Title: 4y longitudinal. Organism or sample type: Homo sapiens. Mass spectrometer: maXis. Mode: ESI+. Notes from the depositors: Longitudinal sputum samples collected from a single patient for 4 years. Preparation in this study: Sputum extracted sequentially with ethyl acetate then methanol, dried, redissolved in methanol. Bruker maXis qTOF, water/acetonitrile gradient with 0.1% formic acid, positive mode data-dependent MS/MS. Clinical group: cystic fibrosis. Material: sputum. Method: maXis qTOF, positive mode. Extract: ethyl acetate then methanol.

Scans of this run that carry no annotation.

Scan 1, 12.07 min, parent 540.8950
- MAJOR (above 20% of base peak): 538.5992	200.9550	158.9665	135.0043	129.9898
- MINOR (below 20%): 539.3840	442.2427	356.1752	325.1691	283.3225	283.2748	270.9812	266.9823	265.9836	231.0615	197.9783	181.0909	130.1605

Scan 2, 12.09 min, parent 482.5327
- MAJOR (above 20% of base peak): 482.5323	254.2822
- MINOR (below 20%): 480.5268	480.3501	479.4677	479.3169	464.5200	439.1302	366.4076	336.0465	299.1440	288.8862	282.3177	266.1082	265.9654	258.2798	230.9223	212.2389

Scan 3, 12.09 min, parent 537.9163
- MAJOR (above 20% of base peak): 298.9054	282.3277	282.2943	269.3026	265.9663	221.9770	200.9515	197.9769	129.9926	90.9754
- MINOR (below 20%): 497.2901	295.1233	283.2950	255.1304	230.9390	201.9549	193.0832	158.9650

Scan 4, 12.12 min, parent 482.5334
- MAJOR (above 20% of base peak): 482.5328
- MINOR (below 20%): 480.5203	360.9726	296.3321	286.3135	282.3243	258.2838	254.2943	249.9405	242.2789	232.0548	230.2536	226.2614	200.9540	197.9755	158.9612	123.0380	98.1030

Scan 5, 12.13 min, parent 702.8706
- MAJOR (above 20% of base peak): 362.9306	226.9536
- MINOR (below 20%): 661.8426	598.8977	430.9208	367.0784	363.0249	295.9435	294.9421	242.8678	239.9645	231.1583	228.9607	216.9209	200.9571	184.0704	158.9644	150.1281

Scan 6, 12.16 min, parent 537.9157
- MAJOR (above 20% of base peak): 535.5590	504.8143	449.2133	405.8543	380.4367	354.8918	336.9227	286.3110	283.3151	275.1607	265.9638	226.9536	221.9682	200.9539	198.9568	158.9622	135.0024	129.9894

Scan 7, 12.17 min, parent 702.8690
- MAJOR (above 20% of base peak): 362.9323	226.9533
- MINOR (below 20%): 637.8264	561.5483	434.2352	431.9096	430.9144	363.9284	340.9567	339.2952	294.9376	280.2715	268.9500	247.0636	227.9554	184.0894	158.9644	150.1319

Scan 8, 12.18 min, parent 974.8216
- MAJOR (above 20% of base peak): 770.8590	635.9305	634.8821	566.8897	498.9101	431.9243	430.9176	362.9331	226.9532	158.9649
- MINOR (below 20%): 854.8186	810.8053	793.2824	702.8788	637.9651	498.9620	244.9254	200.9465

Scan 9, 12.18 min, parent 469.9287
- MAJOR (above 20% of base peak): 467.2461	399.1743	398.8722	325.1297	304.1039	265.9589	254.2918	251.1344	237.1056	229.1053	204.1101	200.9531	197.9757	158.9666	150.1295	129.9873	123.0998
- MINOR (below 20%): 311.1795

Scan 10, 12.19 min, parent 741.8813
- MAJOR (above 20% of base peak): 676.6134	675.6068	469.9387	450.9106	406.0428	404.9214	381.3000	336.9278	301.2163	272.9861	266.9075	265.9618	265.1028	226.9537	200.9523	197.9811	184.0734	183.0889

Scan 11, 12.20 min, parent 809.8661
- MAJOR (above 20% of base peak): 675.5985	404.9140	401.9450	362.9314	336.9287	265.9655	226.9544	207.9991	150.1272	135.1088
- MINOR (below 20%): 666.8440	475.3341	472.9070	379.1413	227.9552	200.9520	158.9660	151.1334

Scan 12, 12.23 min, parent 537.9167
- MAJOR (above 20% of base peak): 200.9526	129.9878
- MINOR (below 20%): 535.3328	504.3315	470.8495	435.3224	377.9216	301.3199	283.3285	282.3191	265.9630	230.9254	226.9536	197.9839	159.9690	158.9671	140.9541	123.0402

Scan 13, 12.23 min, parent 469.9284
- MAJOR (above 20% of base peak): 467.2461	403.3243	394.8559	371.1812	348.9035	329.1866	281.1518	265.9669	226.9599	226.2584	225.1044	221.0825	219.1455	200.9576	198.1072	197.9791	158.9661	129.9892

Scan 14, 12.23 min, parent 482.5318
- MAJOR (above 20% of base peak): 482.5294
- MINOR (below 20%): 479.5043	407.2347	336.9994	284.2874	281.0017	276.9363	258.2747	230.9344	230.2484	226.9535	223.9145	218.9158	211.0345	205.1607	163.9429	158.9713	97.1022

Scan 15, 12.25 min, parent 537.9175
- MAJOR (above 20% of base peak): 535.3262	520.5963	450.2727	437.2971	373.6546	368.9874	323.1160	299.2954	282.3108	265.9699	226.9490	221.9771	200.9537	197.9811	158.9675	149.1289	129.9874
- MINOR (below 20%): 282.2742

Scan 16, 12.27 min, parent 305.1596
- MAJOR (above 20% of base peak): 305.1600	213.2433	212.2369	173.1192	91.0544

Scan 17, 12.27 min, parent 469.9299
- MAJOR (above 20% of base peak): 467.5516	467.2847	434.7704	414.8323	333.1705	268.9598	265.9687	239.1263	238.2531	226.9540	226.1926	200.9543	197.9737	158.9669	147.0099	132.9867	129.9874	100.0026

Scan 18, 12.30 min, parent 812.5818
- MAJOR (above 20% of base peak): 469.9316	430.9057	404.9137	401.9303	336.9271	226.9525	150.1288
- MINOR (below 20%): 810.5527	472.9419	362.9397	294.9558	270.9805	265.9601	200.9513	184.0745	158.9652	151.1312	137.1149

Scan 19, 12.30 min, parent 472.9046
- MAJOR (above 20% of base peak): 471.2555	331.8858	289.1434	226.9575	203.0651	200.9565	191.0780	163.0751	158.9675	145.0187	142.9387	135.0033	129.9903
- MINOR (below 20%): 471.3333	375.2182	270.9774	251.1249	179.0691

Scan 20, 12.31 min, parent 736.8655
- MAJOR (above 20% of base peak): 464.9174	430.9166	362.9265	226.9532	158.9655
- MINOR (below 20%): 734.4545	566.8984	530.8531	528.0231	470.8840	465.2178	379.9245	353.1019	310.9127	294.9661	267.1124	242.9225	232.8984

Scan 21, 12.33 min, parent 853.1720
- MAJOR (above 20% of base peak): 853.1763	472.9117	447.9025	430.9171	309.9907	270.9774	265.9680	226.9541	158.9655
- MINOR (below 20%): 847.3231	582.8688	566.9139	466.8547	387.2955	331.0742	329.2480	295.9410	228.9547

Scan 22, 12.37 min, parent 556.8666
- MAJOR (above 20% of base peak): 554.8778	516.5118	487.3808	406.9054	397.9625	327.1568	242.9143	227.9560	226.9531	225.0775	218.9216	216.9246	214.9935	158.9666	150.1295	148.9273	147.0075	129.9907

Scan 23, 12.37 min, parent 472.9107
- MAJOR (above 20% of base peak): 471.3535	471.3383	427.2835	405.3333	370.3611	361.2714	284.8850	270.9774	265.9642	210.0527	200.9503	199.1281	197.9751	172.1125	149.0609	135.0022	129.9881	123.0446

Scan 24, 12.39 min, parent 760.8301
- MAJOR (above 20% of base peak): 717.9843	706.8768	700.4888	693.5479	608.8845	556.8612	553.8780	542.9396	488.8747	420.8866	363.9242	362.9240	334.2103	242.9310	227.9620	226.9523	200.9578	158.9626

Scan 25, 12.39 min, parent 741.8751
- MAJOR (above 20% of base peak): 676.5994	571.3199	404.9237	401.9448	381.2990	362.9307	336.9325	265.9586	242.9236	226.9539	200.9534	158.9661	135.0017	129.9882
- MINOR (below 20%): 430.9196	386.9313	285.0462	184.0723

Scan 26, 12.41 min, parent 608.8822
- MAJOR (above 20% of base peak): 282.3177	270.9765	226.9539	201.9669	200.9544	158.9630	129.9851
- MINOR (below 20%): 426.8557	407.2588	362.9369	339.0485	336.9366	298.9170	279.1232	265.9659	249.1608	216.9168	135.0052

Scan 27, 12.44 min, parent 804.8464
- MAJOR (above 20% of base peak): 709.6363	706.9191	556.8750	498.9023	448.9729	437.1792	430.9216	401.9426	397.2442	394.8845	368.9109	362.9301	326.8868	313.0289	265.9630	226.9533	202.0511	158.9602

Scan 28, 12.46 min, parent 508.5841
- MAJOR (above 20% of base peak): 508.5815
- MINOR (below 20%): 487.8335	446.2991	433.2984	416.9022	402.3417	371.1631	296.3383	284.3377	257.3030	243.0291	241.0506	238.9602	236.9922	200.9578	195.1712	150.1319	145.0235

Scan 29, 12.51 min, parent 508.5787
- MAJOR (above 20% of base peak): 508.5838
- MINOR (below 20%): 472.4097	464.5226	385.1951	371.1711	358.1046	352.3955	338.1732	297.3224	286.3110	268.2911	239.2556	222.9061	218.9216	210.0815	209.1191	197.0860	119.0118

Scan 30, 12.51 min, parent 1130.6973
- MAJOR (above 20% of base peak): 1124.4343	1006.3434	995.7802	995.7264	994.7161	953.3209	927.8569	912.5348	906.8563	812.0638	719.8802	472.9117	430.9262	242.9315	226.9581	158.9638	135.0048	129.9857

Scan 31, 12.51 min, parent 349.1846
- MAJOR (above 20% of base peak): 349.1812	347.1823	335.1387	333.2068	332.2920	322.1901	307.1029	277.2312	242.2820	192.0338	140.1448
- MINOR (below 20%): 260.7655

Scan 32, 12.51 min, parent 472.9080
- MAJOR (above 20% of base peak): 471.3317	471.2512	470.2925	415.3635	371.1659	339.1584	226.9475	214.0608	201.9662	200.9548	197.9755	162.9556	159.9665	158.9612	135.0034	130.9883	129.9867	106.9538

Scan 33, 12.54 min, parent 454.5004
- MAJOR (above 20% of base peak): 454.5026	436.4877	282.3229	258.2808	226.2557
- MINOR (below 20%): 452.5349	366.3924	352.9636	326.3401	322.2651	286.3076	254.2865	237.0657	231.2588	202.2237	199.2405	162.9429	142.9577

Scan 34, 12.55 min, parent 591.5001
- MAJOR (above 20% of base peak): 591.5007	589.3945	573.2433	557.3823	520.3091	503.8802	469.9214	434.9073	409.1768	408.9031	298.9443	298.9065	230.9314	226.9530	200.9578	158.9672	135.0001	122.0950

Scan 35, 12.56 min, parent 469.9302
- MAJOR (above 20% of base peak): 467.5014	467.2977	413.3258	387.1858	312.8845	270.1034	266.9628	265.9589	226.9475	217.1115	204.1727	200.9561	197.9751	158.9645	129.9874
- MINOR (below 20%): 427.2917	192.0697	95.0850

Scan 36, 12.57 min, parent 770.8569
- MAJOR (above 20% of base peak): 430.9153	362.9288	226.9523
- MINOR (below 20%): 768.5474	767.8251	730.3638	708.4785	634.8867	498.9048	434.9239	363.9201	336.9300	294.9398	200.9614	184.0736	164.0111	158.9680	124.0866

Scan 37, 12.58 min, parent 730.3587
- MAJOR (above 20% of base peak): 730.3562	686.4380	685.4529	593.4822	592.5067	591.4999	553.9248	551.0993	490.9153	485.9188	430.9155	404.8726	394.9034	315.1239	270.9840	226.9520	158.9632	150.1295

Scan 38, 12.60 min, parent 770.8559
- MAJOR (above 20% of base peak): 430.9219	362.9306	294.9402	226.9533
- MINOR (below 20%): 767.5892	709.5176	708.4971	707.4960	498.9079	431.9179	363.9372	363.2260	227.9519	200.9606	184.0769	158.9658	150.1295	146.9785

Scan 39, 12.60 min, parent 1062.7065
- MAJOR (above 20% of base peak): 1016.6863	997.7115	996.7161	995.7369	994.7308	949.8032	927.5236	741.8840	730.3375	728.8344	718.8698	495.2728	486.9723	432.9340	430.9254	362.9315	277.1981	226.9533

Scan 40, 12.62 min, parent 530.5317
- MAJOR (above 20% of base peak): 530.5335	226.9535
- MINOR (below 20%): 483.3864	474.3626	398.1451	328.1619	270.9152	263.9892	257.9642	242.9236	218.9246	200.9465	194.0634	190.9212	158.9623	150.9964	135.0001	129.9880

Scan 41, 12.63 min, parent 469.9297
- MAJOR (above 20% of base peak): 467.5150	467.2848	409.2332	378.3434	275.0847	265.9651	262.9012	254.2823	243.2432	226.9558	224.0545	200.9545	197.9671	195.0990	163.0700	142.9363	129.9872
- MINOR (below 20%): 197.0749

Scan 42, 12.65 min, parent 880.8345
- MAJOR (above 20% of base peak): 855.8605	814.5385	608.8992	542.9489	540.8776	537.9103	474.9335	472.9050	443.9436	430.9214	401.9428	362.9317	336.9372	279.0800	226.9531	217.1027	136.1170	107.9668

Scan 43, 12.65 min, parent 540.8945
- MAJOR (above 20% of base peak): 200.9542
- MINOR (below 20%): 539.3054	538.5845	441.3434	437.2346	296.3040	295.1062	291.1638	286.3312	282.3138	265.9654	226.9515	190.0093	158.9633	135.0256	135.0020	132.9879	123.0402

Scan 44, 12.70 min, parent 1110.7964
- MAJOR (above 20% of base peak): 838.8557	837.2672	702.8674	634.8901	498.9030	430.9202	265.9589	226.9540
- MINOR (below 20%): 975.0114	927.8387	866.8531	795.3409	772.8772	635.9078	566.9013	437.1805	294.9462	139.0443

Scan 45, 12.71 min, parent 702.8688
- MAJOR (above 20% of base peak): 362.9288	294.9406	226.9537
- MINOR (below 20%): 699.7568	699.6767	570.8913	498.9647	466.8676	430.9167	363.9356	328.9014	299.0166	228.9537	227.9539	175.0308	174.9413	158.9656	121.0636

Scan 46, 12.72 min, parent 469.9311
- MAJOR (above 20% of base peak): 468.3007	467.3279	266.9595	265.9655	226.9537	200.9546	193.0805	158.9651	153.0527	129.9871
- MINOR (below 20%): 467.3580	429.2604	421.8541	416.8778	352.8738	347.1251	197.9750	123.0380

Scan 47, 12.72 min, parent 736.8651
- MAJOR (above 20% of base peak): 734.0447	530.8704	488.8626	467.2203	466.2142	465.2406	443.9478	430.9096	404.9166	394.9113	381.3184	364.9348	362.9308	294.9389	227.9710	226.9543	158.9698	139.0373

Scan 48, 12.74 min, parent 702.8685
- MAJOR (above 20% of base peak): 362.9285	226.9539
- MINOR (below 20%): 697.8103	542.8747	502.8934	431.9200	430.9160	366.8992	363.9409	353.9214	347.1919	344.1281	337.2333	294.9429	228.9598	227.9921	227.9576	158.9646

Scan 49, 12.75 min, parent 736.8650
- MAJOR (above 20% of base peak): 554.9230	431.9034	430.9141	362.9319	294.9403	226.9547	158.9604
- MINOR (below 20%): 670.6216	573.1671	498.9207	472.9123	423.9209	394.8836	270.9774	227.9440	197.0777	178.0267	129.9903

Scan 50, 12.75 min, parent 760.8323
- MAJOR (above 20% of base peak): 693.5817	617.5633	540.8896	490.8360	472.9100	421.9236	420.8951	362.9340	352.9014	297.1543	270.9807	265.9625	226.9537	218.9246	184.0813	183.0997	163.0725	158.9625

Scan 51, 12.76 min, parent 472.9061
- MAJOR (above 20% of base peak): 471.3981	471.3484	470.3900	470.2623	398.8602	334.2649	271.1183	270.0740	251.1186	226.9428	200.9528	197.0860	177.0905	162.9328	135.1667	135.0034	129.9859	123.0446

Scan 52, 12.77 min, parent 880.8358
- MAJOR (above 20% of base peak): 842.8278	618.3598	608.8857	540.8901	472.9092	470.9531	469.9282	430.9136	404.9187	403.9481	401.9373	362.9293	336.9260	294.9424	283.0170	227.9560	226.9532	158.9660

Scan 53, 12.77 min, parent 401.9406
- MAJOR (above 20% of base peak): 400.3800	400.3242	385.2380	362.9226	355.2143	311.3059	308.9052	298.1603	285.2714	283.2648	255.1208	222.1847	162.0499	158.9688	130.9951	129.9866	123.0424	99.0476

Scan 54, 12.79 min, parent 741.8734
- MAJOR (above 20% of base peak): 739.6211	686.4382	583.8829	540.9011	490.9197	472.9018	430.9158	401.9384	399.2101	362.9238	336.9702	336.9292	265.9673	262.9103	244.9877	226.9526	200.9531	184.0740

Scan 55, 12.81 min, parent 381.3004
- MAJOR (above 20% of base peak): 379.1103	226.9475	211.0952	175.0267	130.1537	107.9670
- MINOR (below 20%): 284.2706

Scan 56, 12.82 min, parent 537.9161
- MAJOR (above 20% of base peak): 520.5948	386.2426	327.1496	273.1802	268.3140	265.9639	257.2583	237.1117	218.1244	200.9529	197.9729	158.9650	132.9890	129.9871	90.9773
- MINOR (below 20%): 366.9069	312.8669	299.9362

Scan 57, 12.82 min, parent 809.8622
- MAJOR (above 20% of base peak): 265.9630	226.9529	150.1293
- MINOR (below 20%): 760.8242	709.3812	631.6441	472.9064	469.9269	450.8895	404.9182	403.0965	366.8864	362.9344	336.9331	294.9438	239.8532	208.0024	200.9606

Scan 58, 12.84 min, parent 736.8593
- MAJOR (above 20% of base peak): 690.7362	669.5397	634.8895	600.8182	596.8198	574.3541	516.9371	498.9053	465.2221	462.9540	436.8768	434.3264	394.8678	381.3065	367.2043	362.9280	294.9380	226.9538

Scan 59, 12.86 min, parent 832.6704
- MAJOR (above 20% of base peak): 832.6736	829.7554	796.8033	608.8747	572.0099	430.9200	421.8954	362.9380	352.8941	294.9465	270.9791	253.0049	226.9523	164.0066	159.9716	158.9621	146.9834	135.0048

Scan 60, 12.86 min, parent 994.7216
- MAJOR (above 20% of base peak): 831.8226	676.8723	657.2120	634.8845	633.4460	605.9048	582.9151	582.8757	514.9255	499.9076	432.9132	430.9150	363.9356	270.9824	242.9298	226.9571	200.9578
- MINOR (below 20%): 859.5237
